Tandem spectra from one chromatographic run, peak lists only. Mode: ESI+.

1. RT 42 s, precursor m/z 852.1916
- 229.154 | 100
- 231.170 | 73
- 622.027 | 35
- 230.157 | 11
- 86.098 | 10
- 232.170 | 8
- 623.031 | 5
- 233.148 | 3
- 185.162 | 2
- 624.043 | 2

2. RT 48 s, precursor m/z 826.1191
- 622.029 | 100
- 188.071 | 29
- 623.031 | 14
- 205.097 | 9
- 189.073 | 4
- 540.005 | 2
- 624.035 | 2

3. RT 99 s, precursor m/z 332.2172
- 149.059 | 100
- 187.141 | 19
- 170.062 | 15
- 132.081 | 14
- 144.079 | 14
- 159.095 | 10
- 95.058 | 10
- 105.033 | 9
- 217.080 | 8
- 174.047 | 8

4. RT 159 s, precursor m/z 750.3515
- 520.188 | 100
- 346.126 | 72
- 373.137 | 59
- 633.275 | 58
- 259.092 | 43
- 217.081 | 38
- 391.145 | 35
- 244.092 | 34
- 502.181 | 29
- 484.171 | 28

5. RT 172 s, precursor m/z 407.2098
- 136.075 | 100
- 246.122 | 75
- 120.081 | 71
- 247.110 | 52
- 147.112 | 43
- 274.119 | 41
- 202.085 | 34
- 130.085 | 30
- 294.182 | 25
- 403.157 | 22

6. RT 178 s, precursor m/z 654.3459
- 415.219 | 100
- 284.124 | 54
- 212.139 | 44
- 416.219 | 22
- 155.081 | 19
- 243.133 | 18
- 240.133 | 15
- 187.071 | 10
- 397.205 | 8
- 285.127 | 7

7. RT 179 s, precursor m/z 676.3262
- 676.328 | 100
- 563.242 | 35
- 564.246 | 9
- 633.287 | 6
- 517.236 | 5
- 434.201 | 5
- 227.104 | 4
- 536.270 | 3
- 358.145 | 3
- 207.108 | 3

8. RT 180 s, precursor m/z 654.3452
- 415.218 | 100
- 284.123 | 40
- 212.139 | 32
- 416.221 | 22
- 155.082 | 19
- 243.134 | 14
- 240.133 | 10
- 397.211 | 9
- 187.069 | 7
- 302.135 | 6

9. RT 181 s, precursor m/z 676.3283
- 676.329 | 100
- 563.241 | 41
- 564.247 | 8
- 633.289 | 5
- 434.207 | 5
- 517.239 | 4
- 520.208 | 3
- 230.113 | 2
- 287.109 | 2
- 536.267 | 2

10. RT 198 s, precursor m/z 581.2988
- 385.219 | 100
- 120.081 | 91
- 265.155 | 25
- 386.222 | 21
- 368.198 | 17
- 283.159 | 11
- 314.134 | 11
- 225.171 | 10
- 313.232 | 10
- 231.114 | 8

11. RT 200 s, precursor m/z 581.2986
- 120.082 | 100
- 385.219 | 71
- 386.219 | 24
- 265.147 | 15
- 201.122 | 15
- 243.103 | 13
- 197.115 | 13
- 169.039 | 12
- 231.113 | 12
- 296.203 | 12

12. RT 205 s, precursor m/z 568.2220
- 197.117 | 100
- 198.121 | 15
- 196.111 | 14
- 183.103 | 5

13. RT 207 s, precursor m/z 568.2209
- 197.118 | 100
- 196.112 | 15
- 198.120 | 13
- 183.102 | 3
- 199.123 | 2

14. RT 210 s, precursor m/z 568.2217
- 197.118 | 100
- 196.112 | 15
- 198.121 | 13
- 183.103 | 2

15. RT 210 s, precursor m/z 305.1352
- 146.097 | 100
- 192.103 | 44
- 197.116 | 23
- 145.103 | 21
- 130.065 | 19
- 215.121 | 18
- 183.111 | 16
- 120.082 | 15
- 163.078 | 14
- 147.100 | 14

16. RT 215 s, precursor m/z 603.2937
- 217.136 | 100
- 302.154 | 37
- 172.114 | 27
- 197.117 | 24
- 211.135 | 22
- 173.126 | 21
- 402.217 | 16
- 175.123 | 15
- 255.142 | 12
- 272.167 | 12

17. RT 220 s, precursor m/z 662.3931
- 215.138 | 100
- 233.164 | 70
- 261.158 | 68
- 302.174 | 36
- 216.141 | 27
- 360.228 | 26
- 120.082 | 22
- 187.106 | 19
- 185.091 | 16
- 157.098 | 12

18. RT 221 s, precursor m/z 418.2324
- 294.157 | 100
- 193.097 | 78
- 249.159 | 45
- 418.233 | 30
- 321.181 | 24
- 293.148 | 22
- 194.104 | 14
- 205.096 | 13
- 295.160 | 11
- 138.052 | 10

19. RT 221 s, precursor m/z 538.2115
- 197.118 | 100
- 198.120 | 14
- 196.111 | 14
- 183.103 | 7
- 213.124 | 4
- 120.077 | 4
- 536.436 | 3
- 147.114 | 3
- 199.124 | 2

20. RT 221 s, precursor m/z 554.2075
- 183.103 | 100
- 184.106 | 18
- 120.081 | 13
- 129.101 | 13
- 110.077 | 10
- 227.103 | 10
- 211.147 | 9
- 169.099 | 8
- 298.136 | 7
- 379.234 | 7

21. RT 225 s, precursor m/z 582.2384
- 211.134 | 100
- 212.136 | 15
- 210.128 | 12
- 183.102 | 11
- 184.100 | 2
- 438.306 | 2

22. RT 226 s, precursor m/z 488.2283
- 183.102 | 100
- 184.106 | 12
- 182.096 | 10
- 485.304 | 5

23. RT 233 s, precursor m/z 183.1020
- 183.103 | 100
- 166.076 | 45
- 181.086 | 42
- 167.079 | 18
- 165.069 | 14
- 138.125 | 10
- 164.061 | 10
- 118.968 | 9
- 128.061 | 8
- 153.071 | 7

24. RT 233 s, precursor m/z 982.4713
- 473.223 | 100
- 356.143 | 47
- 227.100 | 43
- 797.398 | 42
- 474.226 | 39
- 798.409 | 36
- 500.277 | 25
- 229.116 | 22
- 298.144 | 17
- 357.151 | 17

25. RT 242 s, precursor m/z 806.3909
- 245.076 | 100
- 344.146 | 84
- 773.342 | 43
- 773.845 | 42
- 215.139 | 39
- 187.143 | 33
- 219.150 | 30
- 719.369 | 29
- 247.144 | 28
- 457.231 | 24

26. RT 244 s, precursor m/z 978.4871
- 805.420 | 100
- 806.428 | 50
- 692.337 | 24
- 807.425 | 20
- 239.112 | 15
- 216.096 | 13
- 777.419 | 12
- 317.148 | 12
- 978.477 | 9
- 778.413 | 8

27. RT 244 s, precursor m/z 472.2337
- 183.102 | 100
- 182.097 | 13
- 184.105 | 11
- 453.296 | 9
- 454.293 | 6
- 168.034 | 5
- 197.118 | 5
- 172.057 | 4
- 469.308 | 4
- 190.069 | 4

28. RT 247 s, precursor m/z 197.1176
- 197.117 | 100
- 182.094 | 65
- 155.084 | 46
- 181.088 | 20
- 154.072 | 14
- 165.068 | 8
- 195.104 | 8
- 166.077 | 7
- 168.091 | 7
- 183.096 | 7

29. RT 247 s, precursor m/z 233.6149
- 183.102 | 100
- 166.074 | 35
- 199.075 | 22
- 182.096 | 22
- 181.086 | 9
- 184.104 | 7
- 169.069 | 5
- 156.080 | 5
- 103.054 | 5
- 197.118 | 5

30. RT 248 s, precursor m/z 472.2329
- 183.102 | 100
- 184.105 | 16
- 182.096 | 13

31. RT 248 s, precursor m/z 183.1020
- 183.102 | 100
- 166.076 | 70
- 181.086 | 56
- 168.078 | 19
- 167.077 | 19
- 180.079 | 18
- 154.074 | 11
- 165.071 | 11
- 116.059 | 7
- 153.070 | 7

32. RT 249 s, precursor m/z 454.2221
- 183.102 | 100
- 182.096 | 16
- 184.105 | 15
- 166.074 | 4
- 185.110 | 3
- 110.071 | 3
- 156.078 | 3
- 351.176 | 2
- 247.082 | 2

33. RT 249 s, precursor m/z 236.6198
- 183.102 | 100
- 166.075 | 27
- 182.095 | 23
- 199.073 | 22
- 184.107 | 20
- 167.081 | 10
- 165.070 | 8
- 181.089 | 5
- 198.066 | 5
- 146.060 | 5

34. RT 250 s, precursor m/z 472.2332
- 183.102 | 100
- 182.096 | 13
- 184.106 | 12

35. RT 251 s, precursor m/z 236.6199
- 183.102 | 100
- 166.075 | 27
- 182.093 | 23
- 167.076 | 20
- 198.074 | 16
- 199.074 | 12
- 172.082 | 11
- 184.107 | 9
- 107.077 | 9
- 146.065 | 9

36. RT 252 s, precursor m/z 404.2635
- 118.050 | 100
- 353.250 | 17
- 167.109 | 16
- 159.118 | 16
- 145.103 | 13
- 179.109 | 12
- 201.163 | 10
- 147.116 | 9
- 119.085 | 9
- 173.134 | 8

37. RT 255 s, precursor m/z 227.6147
- 183.102 | 100
- 166.077 | 32
- 184.108 | 27
- 182.096 | 20
- 199.075 | 19
- 116.050 | 13
- 181.088 | 9
- 167.077 | 8
- 165.072 | 8
- 92.059 | 7

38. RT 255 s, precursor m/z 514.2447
- 211.133 | 100
- 212.137 | 14
- 197.118 | 14
- 210.128 | 11
- 514.243 | 4
- 196.111 | 4
- 211.097 | 2

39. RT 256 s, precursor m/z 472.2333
- 183.102 | 100
- 184.105 | 13
- 182.096 | 12

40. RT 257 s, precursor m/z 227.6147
- 183.102 | 100
- 182.096 | 47
- 166.076 | 35
- 184.107 | 33
- 168.078 | 20
- 199.077 | 15
- 165.068 | 12
- 167.078 | 10
- 156.099 | 10
- 92.059 | 8

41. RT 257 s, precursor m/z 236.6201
- 183.102 | 100
- 166.075 | 19
- 184.107 | 18
- 182.096 | 14
- 199.074 | 14
- 172.040 | 8
- 165.068 | 7
- 181.085 | 7
- 144.045 | 6
- 167.080 | 5

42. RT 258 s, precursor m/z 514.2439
- 211.134 | 100
- 211.096 | 29
- 197.118 | 11
- 212.137 | 11
- 210.126 | 8
- 183.101 | 6
- 210.090 | 5
- 512.330 | 4
- 212.099 | 4
- 227.129 | 3

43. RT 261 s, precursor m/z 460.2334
- 197.117 | 100
- 198.121 | 15
- 196.112 | 14
- 183.107 | 6
- 272.181 | 5
- 174.074 | 4
- 198.185 | 4
- 147.116 | 3
- 135.117 | 3
- 335.237 | 3

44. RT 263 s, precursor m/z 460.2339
- 197.118 | 100
- 183.102 | 23
- 196.111 | 13
- 198.122 | 12
- 182.096 | 4
- 184.108 | 3
- 211.098 | 2

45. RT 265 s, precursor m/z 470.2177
- 183.102 | 100
- 184.105 | 12
- 182.096 | 11

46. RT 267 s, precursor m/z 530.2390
- 225.112 | 100
- 183.102 | 32
- 156.077 | 21
- 528.347 | 15
- 224.106 | 13
- 226.116 | 12
- 197.117 | 11
- 184.086 | 9
- 182.095 | 4
- 110.070 | 4

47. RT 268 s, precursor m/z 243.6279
- 183.102 | 100
- 197.118 | 36
- 182.095 | 28
- 184.105 | 18
- 196.112 | 6
- 198.122 | 6
- 166.076 | 4
- 181.086 | 4
- 169.088 | 3
- 165.072 | 2

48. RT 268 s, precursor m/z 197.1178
- 197.118 | 100
- 155.084 | 66
- 182.095 | 56
- 181.087 | 39
- 156.088 | 18
- 154.078 | 18
- 183.100 | 15
- 166.076 | 12
- 168.090 | 11
- 195.103 | 10

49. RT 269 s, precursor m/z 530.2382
- 225.113 | 100
- 183.102 | 27
- 226.116 | 12
- 224.106 | 10
- 184.087 | 9
- 182.097 | 4

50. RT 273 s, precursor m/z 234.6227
- 183.103 | 100
- 197.118 | 71
- 184.107 | 20
- 196.113 | 17
- 144.044 | 14
- 182.096 | 13
- 172.039 | 13
- 198.122 | 9
- 155.082 | 8
- 91.048 | 8

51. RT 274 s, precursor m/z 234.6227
- 183.102 | 100
- 197.119 | 51
- 182.095 | 35
- 184.105 | 20
- 172.039 | 18
- 144.045 | 10
- 166.076 | 10
- 198.124 | 7
- 181.086 | 7
- 116.049 | 6

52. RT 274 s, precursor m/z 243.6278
- 183.102 | 100
- 197.117 | 78
- 182.095 | 27
- 184.106 | 17
- 172.039 | 16
- 198.122 | 15
- 196.111 | 13
- 144.044 | 12
- 181.086 | 9
- 170.078 | 7

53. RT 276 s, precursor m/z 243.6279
- 183.102 | 100
- 197.118 | 62
- 182.096 | 28
- 181.084 | 16
- 184.107 | 13
- 196.113 | 11
- 198.123 | 6
- 146.060 | 6
- 172.041 | 5
- 200.102 | 4

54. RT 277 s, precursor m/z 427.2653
- 427.266 | 100
- 355.261 | 11
- 353.243 | 10
- 159.116 | 10
- 133.104 | 6
- 354.255 | 5
- 356.259 | 5
- 425.244 | 4
- 185.130 | 4
- 197.116 | 4

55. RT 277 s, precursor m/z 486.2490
- 197.118 | 100
- 196.112 | 12
- 198.121 | 11

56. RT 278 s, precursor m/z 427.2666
- 427.264 | 100
- 355.258 | 23
- 131.086 | 8
- 161.133 | 8
- 209.127 | 6
- 145.100 | 5
- 137.097 | 5
- 425.252 | 5
- 371.251 | 5
- 167.087 | 5

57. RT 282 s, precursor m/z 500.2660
- 211.134 | 100
- 197.118 | 33
- 500.265 | 26
- 212.137 | 16
- 210.128 | 7
- 198.122 | 5
- 196.112 | 3
- 485.242 | 2

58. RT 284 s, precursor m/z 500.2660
- 211.134 | 100
- 197.118 | 50
- 500.266 | 17
- 212.137 | 15
- 210.128 | 13
- 211.098 | 8
- 196.112 | 8
- 198.122 | 6

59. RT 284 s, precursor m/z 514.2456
- 225.113 | 100
- 183.103 | 32
- 226.117 | 15
- 224.107 | 10
- 184.087 | 9
- 182.097 | 4

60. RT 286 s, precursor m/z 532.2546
- 225.113 | 100
- 197.119 | 42
- 183.102 | 33
- 226.118 | 12
- 241.111 | 12
- 224.109 | 9
- 184.087 | 9
- 263.057 | 8
- 196.112 | 7
- 182.094 | 6

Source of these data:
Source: Mus musculus
Acquired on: impact
This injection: method: C18 RP-UHPLC, Bruker Maxis Impact, positive ESI; extract: methanol-water (1:1); material: caecum tissue; health: healthy
Dataset: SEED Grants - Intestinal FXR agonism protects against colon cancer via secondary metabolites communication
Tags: SEED Grants, Mouse, GNPS, Metabolomics
